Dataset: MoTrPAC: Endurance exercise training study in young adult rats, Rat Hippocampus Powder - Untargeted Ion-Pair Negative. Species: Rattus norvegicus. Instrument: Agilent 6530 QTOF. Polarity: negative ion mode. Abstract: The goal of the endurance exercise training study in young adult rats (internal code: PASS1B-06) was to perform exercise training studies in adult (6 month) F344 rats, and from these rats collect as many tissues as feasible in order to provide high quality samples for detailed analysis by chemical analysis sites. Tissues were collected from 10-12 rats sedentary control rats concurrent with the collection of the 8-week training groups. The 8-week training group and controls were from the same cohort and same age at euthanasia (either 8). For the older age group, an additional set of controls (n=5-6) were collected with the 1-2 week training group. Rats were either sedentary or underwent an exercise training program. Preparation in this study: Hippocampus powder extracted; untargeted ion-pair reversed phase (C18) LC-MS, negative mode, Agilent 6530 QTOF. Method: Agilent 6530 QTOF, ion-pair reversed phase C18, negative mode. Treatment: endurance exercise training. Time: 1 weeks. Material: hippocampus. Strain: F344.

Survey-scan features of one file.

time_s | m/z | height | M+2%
870 | 1059.002 | 1.9e3 | -
870 | 995.998 | 1.9e3 | -
870 | 794.927 | 1.8e3 | -
870 | 542.295 | 1.7e3 | -
870 | 574.293 | 1.6e3 | -
870 | 132.920 | 1.5e3 | -
870 | 1173.000 | 1.5e3 | -
870 | 474.966 | 1.3e3 | -
871 | 494.318 | 3.3e3 | -
871 | 1030.001 | 2.1e3 | -
871 | 1168.020 | 2.0e3 | -
871 | 1162.011 | 1.7e3 | -
871 | 709.256 | 1.5e3 | -
871 | 1033.006 | 1.5e3 | -
871 | 1000.008 | 1.5e3 | -
871 | 954.016 | 1.3e3 | -
871 | 937.995 | 1.3e3 | -
871 | 1004.984 | 1.3e3 | -
871 | 558.273 | 1.2e3 | -
871 | 1070.997 | 1.2e3 | -
871 | 546.266 | 1.2e3 | -
872 | 1081.685 | 4.6e3 | -
872 | 544.263 | 3.6e3 | -
872 | 205.154 | 2.4e3 | -
872 | 231.938 | 2.0e3 | -
872 | 868.040 | 1.6e3 | -
872 | 964.005 | 1.5e3 | -
872 | 389.990 | 1.5e3 | -
872 | 970.001 | 1.4e3 | -
872 | 493.324 | 1.4e3 | -
872 | 490.350 | 1.3e3 | -
872 | 960.011 | 1.3e3 | -
873 | 996.716 | 4.9e3 | -
873 | 401.889 | 3.2e3 | -
873 | 685.258 | 2.6e3 | -
873 | 573.297 | 2.2e3 | -
873 | 886.015 | 2.1e3 | -
873 | 1130.018 | 1.9e3 | -
873 | 1140.019 | 1.7e3 | -
873 | 974.009 | 1.3e3 | -
874 | 1078.011 | 1.7e3 | -
874 | 955.996 | 1.6e3 | -
874 | 1080.995 | 1.4e3 | -
874 | 822.589 | 1.4e3 | -
874 | 491.308 | 1.4e3 | -
874 | 1103.016 | 1.2e3 | -
875 | 309.167 | 3.4e3 | -
875 | 489.353 | 2.7e3 | -
875 | 1118.022 | 1.9e3 | -
875 | 1051.999 | 1.8e3 | -
875 | 1164.010 | 1.7e3 | -
875 | 985.994 | 1.2e3 | -
876 | 905.993 | 4.9e3 | -
876 | 990.971 | 3.6e3 | -
876 | 327.187 | 3.3e3 | -
876 | 1075.961 | 2.8e3 | -
876 | 482.116 | 2.2e3 | -
876 | 586.311 | 1.9e3 | -
876 | 495.289 | 1.5e3 | -
876 | 823.012 | 1.5e3 | -
876 | 979.004 | 1.3e3 | -
876 | 731.602 | 1.2e3 | -
876 | 571.322 | 1.2e3 | -
876 | 989.001 | 1.1e3 | -
877 | 730.290 | 5.1e3 | 15
877 | 481.248 | 4.8e3 | -
877 | 227.197 | 4.5e3 | -
877 | 900.242 | 3.6e3 | -
877 | 505.336 | 2.8e3 | -
877 | 985.217 | 2.6e3 | -
877 | 1160.932 | 2.2e3 | -
877 | 1070.191 | 2.2e3 | -
877 | 1172.032 | 2.0e3 | -
877 | 1155.168 | 1.8e3 | -
877 | 1195.014 | 1.2e3 | -
877 | 1077.006 | 1.1e3 | -
878 | 645.314 | 4.6e3 | -
878 | 728.262 | 2.1e3 | -
878 | 1092.028 | 1.7e3 | -
878 | 991.998 | 1.7e3 | -
878 | 314.168 | 1.5e3 | -
878 | 647.314 | 1.4e3 | -
878 | 1070.026 | 1.4e3 | -
878 | 578.367 | 1.4e3 | -
878 | 323.162 | 1.4e3 | -
878 | 727.577 | 1.3e3 | -
878 | 992.985 | 1.3e3 | -
879 | 494.325 | 3.4e3 | -
879 | 302.166 | 3.2e3 | -
879 | 1039.421 | 2.4e3 | -
879 | 1180.037 | 2.1e3 | -
879 | 1128.034 | 1.8e3 | -
879 | 824.553 | 1.7e3 | -
879 | 571.313 | 1.6e3 | -
879 | 1124.032 | 1.6e3 | -
879 | 491.320 | 1.3e3 | -
879 | 498.303 | 1.2e3 | -
879 | 527.324 | 1.1e3 | -
879 | 1006.020 | 1.1e3 | -
879 | 1082.028 | 1.1e3 | -
879 | 515.290 | 1.1e3 | -
880 | 623.344 | 5.1e3 | -
880 | 900.259 | 2.7e3 | -
880 | 489.365 | 2.4e3 | -
880 | 586.325 | 1.8e3 | -
880 | 1174.040 | 1.5e3 | -
880 | 1009.386 | 1.5e3 | -
880 | 298.155 | 1.5e3 | -
880 | 1002.024 | 1.4e3 | -
880 | 1188.041 | 1.4e3 | -
880 | 1192.042 | 1.4e3 | -
880 | 1052.026 | 1.4e3 | -
880 | 1166.041 | 1.3e3 | -
880 | 1054.029 | 1.2e3 | -
880 | 1176.044 | 1.2e3 | -
880 | 1126.037 | 1.1e3 | -
880 | 323.170 | 1.1e3 | -
881 | 1147.015 | 1.1e3 | -
882 | 734.412 | 5.1e3 | -
882 | 821.033 | 4.5e3 | -
882 | 572.313 | 3.8e3 | -
882 | 902.426 | 3.2e3 | -
882 | 880.443 | 2.9e3 | -
882 | 475.176 | 2.3e3 | -
882 | 924.408 | 2.2e3 | -
882 | 478.149 | 1.8e3 | -
882 | 652.082 | 1.7e3 | -
882 | 571.856 | 1.5e3 | -
882 | 1140.040 | 1.5e3 | -
882 | 907.010 | 1.4e3 | -
882 | 996.023 | 1.2e3 | -
882 | 882.618 | 1.2e3 | -
882 | 823.613 | 1.2e3 | -
883 | 481.258 | 4.7e3 | -
883 | 397.226 | 3.2e3 | -
883 | 494.333 | 2.9e3 | -
883 | 472.003 | 2.0e3 | -
883 | 656.831 | 2.0e3 | -
883 | 469.028 | 1.6e3 | -
883 | 1108.033 | 1.4e3 | -
883 | 1094.028 | 1.4e3 | -
883 | 729.270 | 1.4e3 | -
883 | 668.630 | 1.2e3 | -
883 | 1130.038 | 1.1e3 | -
884 | 702.296 | 4.9e3 | -
884 | 783.294 | 3.7e3 | -
884 | 786.269 | 3.3e3 | -
884 | 616.251 | 3.0e3 | -
884 | 441.252 | 1.9e3 | -
884 | 529.293 | 1.8e3 | -
884 | 1081.720 | 1.6e3 | -
884 | 1190.034 | 1.5e3 | -
884 | 868.271 | 1.4e3 | -
884 | 143.991 | 1.3e3 | -
884 | 1185.087 | 1.3e3 | -
884 | 1130.155 | 1.2e3 | -
885 | 1044.172 | 4.5e3 | -
885 | 552.330 | 2.7e3 | -
885 | 822.608 | 1.9e3 | -
885 | 810.206 | 1.9e3 | -
885 | 558.291 | 1.5e3 | -
885 | 387.023 | 1.4e3 | -
886 | 570.328 | 3.0e3 | -
886 | 1188.560 | 2.9e3 | -
886 | 930.159 | 2.1e3 | -
886 | 1015.135 | 1.9e3 | -
886 | 554.304 | 1.8e3 | -
886 | 632.280 | 1.6e3 | -
886 | 914.072 | 1.6e3 | -
886 | 996.738 | 1.5e3 | -
886 | 526.317 | 1.3e3 | -
886 | 474.978 | 1.2e3 | -
887 | 750.074 | 1.8e3 | -
888 | 701.238 | 4.0e3 | -
888 | 323.165 | 1.4e3 | -
888 | 786.208 | 1.3e3 | -
888 | 498.313 | 1.2e3 | -
889 | 809.540 | 4.5e3 | -
889 | 557.385 | 4.0e3 | -
889 | 494.297 | 3.7e3 | -
889 | 616.205 | 2.5e3 | -
889 | 667.575 | 2.4e3 | -
889 | 545.241 | 2.2e3 | -
889 | 561.314 | 1.5e3 | -
889 | 471.968 | 1.5e3 | -
889 | 495.172 | 1.4e3 | -
889 | 984.927 | 1.3e3 | -
890 | 864.124 | 4.4e3 | -
890 | 688.234 | 3.8e3 | -
890 | 1049.484 | 2.9e3 | -
890 | 651.327 | 2.8e3 | -
890 | 957.358 | 2.7e3 | -
890 | 489.331 | 2.7e3 | -
890 | 893.453 | 2.4e3 | -
890 | 1119.037 | 2.2e3 | -
890 | 822.551 | 2.1e3 | -
890 | 1071.467 | 2.0e3 | -
890 | 1091.531 | 1.9e3 | 55
890 | 495.261 | 1.8e3 | -
890 | 977.421 | 1.8e3 | -
890 | 950.097 | 1.6e3 | -
890 | 390.284 | 1.4e3 | -
890 | 773.203 | 1.1e3 | -
891 | 750.015 | 4.9e3 | -
891 | 1067.531 | 4.3e3 | 33
891 | 557.341 | 4.2e3 | -
891 | 691.208 | 3.7e3 | -
891 | 872.387 | 3.6e3 | -
891 | 1025.485 | 3.4e3 | -
891 | 730.566 | 3.3e3 | -
891 | 667.209 | 1.9e3 | -
891 | 1047.467 | 1.7e3 | -
891 | 669.246 | 1.7e3 | -
891 | 646.274 | 1.5e3 | -
891 | 592.214 | 1.4e3 | -
891 | 981.949 | 1.4e3 | -
891 | 571.150 | 1.3e3 | -
891 | 592.256 | 1.3e3 | -
891 | 1165.940 | 1.3e3 | -
891 | 928.220 | 1.3e3 | -
891 | 1132.438 | 1.2e3 | -
891 | 1173.941 | 1.2e3 | -
891 | 1023.939 | 1.2e3 | -
891 | 1155.930 | 1.2e3 | -
891 | 976.233 | 1.2e3 | -
891 | 378.129 | 1.1e3 | -
891 | 769.269 | 1.1e3 | -
892 | 670.183 | 4.9e3 | -
892 | 507.236 | 3.6e3 | -
892 | 953.422 | 3.6e3 | 31
892 | 297.131 | 3.2e3 | -
892 | 1043.531 | 2.8e3 | -
892 | 721.360 | 2.7e3 | -
892 | 1034.066 | 2.3e3 | -
892 | 1152.503 | 2.2e3 | -
892 | 493.301 | 2.2e3 | -
892 | 664.237 | 2.1e3 | -
892 | 489.153 | 2.0e3 | -
892 | 848.390 | 1.9e3 | -
892 | 475.293 | 1.8e3 | -
892 | 1018.331 | 1.6e3 | -
892 | 1180.003 | 1.4e3 | -
892 | 528.272 | 1.3e3 | -
893 | 552.289 | 4.9e3 | -
893 | 496.276 | 4.8e3 | 20
893 | 687.273 | 4.8e3 | -
893 | 684.298 | 4.3e3 | -
893 | 755.155 | 3.5e3 | -
893 | 826.408 | 3.3e3 | -
893 | 840.126 | 2.7e3 | -
893 | 673.306 | 2.3e3 | -
893 | 1038.395 | 2.3e3 | -
893 | 1004.932 | 2.2e3 | -
893 | 492.128 | 2.2e3 | -
893 | 130.935 | 2.2e3 | -
893 | 1148.563 | 2.1e3 | -
893 | 928.021 | 2.1e3 | -
893 | 581.078 | 2.0e3 | -
893 | 925.098 | 1.9e3 | -
893 | 386.997 | 1.8e3 | -
893 | 1123.366 | 1.6e3 | -
893 | 772.248 | 1.2e3 | -
893 | 933.359 | 1.2e3 | -
894 | 581.278 | 2.7e3 | -
894 | 556.264 | 2.4e3 | -
894 | 554.260 | 2.3e3 | -
894 | 408.160 | 2.2e3 | -
894 | 1174.873 | 2.0e3 | -
894 | 758.282 | 1.5e3 | -
894 | 1013.192 | 1.3e3 | -
895 | 834.987 | 4.1e3 | -
895 | 570.245 | 3.3e3 | -
895 | 919.958 | 3.1e3 | -
895 | 470.227 | 3.0e3 | -
895 | 994.280 | 2.7e3 | 38
895 | 873.392 | 2.5e3 | -
895 | 435.179 | 2.2e3 | -
895 | 843.249 | 2.2e3 | -
895 | 1089.909 | 2.0e3 | -
895 | 823.553 | 1.7e3 | -
895 | 467.274 | 1.6e3 | -
895 | 1127.300 | 1.6e3 | -
895 | 727.537 | 1.5e3 | -
895 | 1079.253 | 1.5e3 | -
896 | 983.922 | 4.5e3 | -
896 | 949.095 | 3.7e3 | -
896 | 892.450 | 3.6e3 | -
896 | 303.210 | 2.6e3 | -
896 | 1042.330 | 2.0e3 | -
896 | 628.307 | 2.0e3 | -
896 | 594.259 | 2.0e3 | -
896 | 969.158 | 1.9e3 | -
896 | 835.451 | 1.7e3 | -
896 | 1050.490 | 1.6e3 | -
896 | 668.578 | 1.3e3 | -
896 | 634.236 | 1.2e3 | -
896 | 507.313 | 1.1e3 | -
897 | 708.297 | 2.2e3 | -
897 | 884.187 | 2.1e3 | -
897 | 711.273 | 2.1e3 | -
897 | 378.214 | 1.4e3 | -
897 | 1176.501 | 1.3e3 | -
897 | 653.184 | 1.2e3 | -
898 | 597.261 | 4.8e3 | -
898 | 494.260 | 3.9e3 | -
898 | 714.245 | 3.9e3 | -
898 | 557.249 | 3.1e3 | -
898 | 446.254 | 2.8e3 | -
898 | 383.264 | 2.2e3 | -
898 | 112.977 | 1.7e3 | -
898 | 491.287 | 1.4e3 | -
898 | 548.278 | 1.3e3 | -
898 | 701.300 | 1.2e3 | -
899 | 528.238 | 4.7e3 | -
899 | 945.160 | 3.5e3 | -
899 | 656.783 | 2.0e3 | -
899 | 1095.036 | 1.8e3 | -
899 | 468.994 | 1.3e3 | -
899 | 692.248 | 1.2e3 | -
899 | 441.205 | 1.2e3 | -
899 | 316.897 | 1.1e3 | -
901 | 972.375 | 1.3e3 | -
902 | 657.275 | 2.1e3 | -
902 | 297.153 | 2.1e3 | -
902 | 810.598 | 2.0e3 | -
902 | 665.095 | 1.9e3 | -
902 | 629.243 | 1.6e3 | -
902 | 486.877 | 1.6e3 | -
902 | 378.241 | 1.4e3 | -
902 | 390.000 | 1.4e3 | -
902 | 401.898 | 1.4e3 | -
903 | 591.293 | 4.7e3 | -
903 | 578.346 | 4.4e3 | -
903 | 59.015 | 4.1e3 | -
903 | 679.110 | 3.7e3 | -
903 | 764.225 | 3.6e3 | -
903 | 389.309 | 3.3e3 | -
903 | 849.201 | 3.2e3 | -
903 | 934.180 | 2.7e3 | -
903 | 882.534 | 2.0e3 | -
903 | 497.314 | 1.9e3 | -
903 | 520.233 | 1.8e3 | -
903 | 491.322 | 1.5e3 | -
903 | 1104.132 | 1.5e3 | -
903 | 849.494 | 1.5e3 | -
903 | 349.206 | 1.4e3 | -
903 | 495.140 | 1.3e3 | -
903 | 471.264 | 1.3e3 | -
904 | 337.207 | 4.0e3 | -
904 | 594.133 | 4.0e3 | -
904 | 568.254 | 3.9e3 | -
904 | 362.237 | 3.5e3 | -
904 | 996.740 | 3.4e3 | -
904 | 421.204 | 2.9e3 | -
904 | 570.327 | 2.6e3 | -
904 | 1019.155 | 2.2e3 | -
904 | 849.066 | 2.2e3 | -
904 | 764.087 | 2.2e3 | -
904 | 143.992 | 1.5e3 | -
904 | 387.027 | 1.5e3 | -
904 | 961.486 | 1.3e3 | -
904 | 469.029 | 1.3e3 | -
904 | 787.612 | 1.3e3 | -
904 | 568.310 | 1.2e3 | -
904 | 584.348 | 1.2e3 | -
905 | 682.283 | 5.3e3 | -
905 | 509.155 | 4.5e3 | -
905 | 826.786 | 4.2e3 | -
905 | 741.809 | 3.8e3 | -
905 | 911.764 | 3.6e3 | -
905 | 1104.001 | 2.0e3 | -
905 | 852.238 | 1.6e3 | -
905 | 653.229 | 1.5e3 | -
905 | 1019.020 | 1.5e3 | -
905 | 668.629 | 1.2e3 | -
905 | 657.336 | 1.1e3 | -
908 | 604.359 | 2.0e3 | -
908 | 711.329 | 1.8e3 | -
908 | 497.276 | 1.4e3 | -
909 | 834.469 | 3.8e3 | 27
912 | 741.809 | 4.0e3 | -
912 | 571.854 | 3.0e3 | -
912 | 996.742 | 2.9e3 | -
912 | 497.316 | 1.4e3 | -
912 | 646.372 | 1.2e3 | -
912 | 668.627 | 1.2e3 | -
913 | 568.327 | 3.4e3 | -
913 | 526.295 | 3.3e3 | -
913 | 425.257 | 2.7e3 | -
913 | 570.330 | 2.7e3 | -
913 | 1056.168 | 1.9e3 | -
913 | 886.212 | 1.7e3 | -
913 | 484.278 | 1.3e3 | -
913 | 737.398 | 1.2e3 | -
913 | 590.390 | 1.2e3 | -
914 | 924.371 | 5.3e3 | 17
914 | 656.831 | 3.2e3 | -
914 | 458.349 | 3.0e3 | -
914 | 716.256 | 3.0e3 | -
914 | 1178.177 | 2.9e3 | -
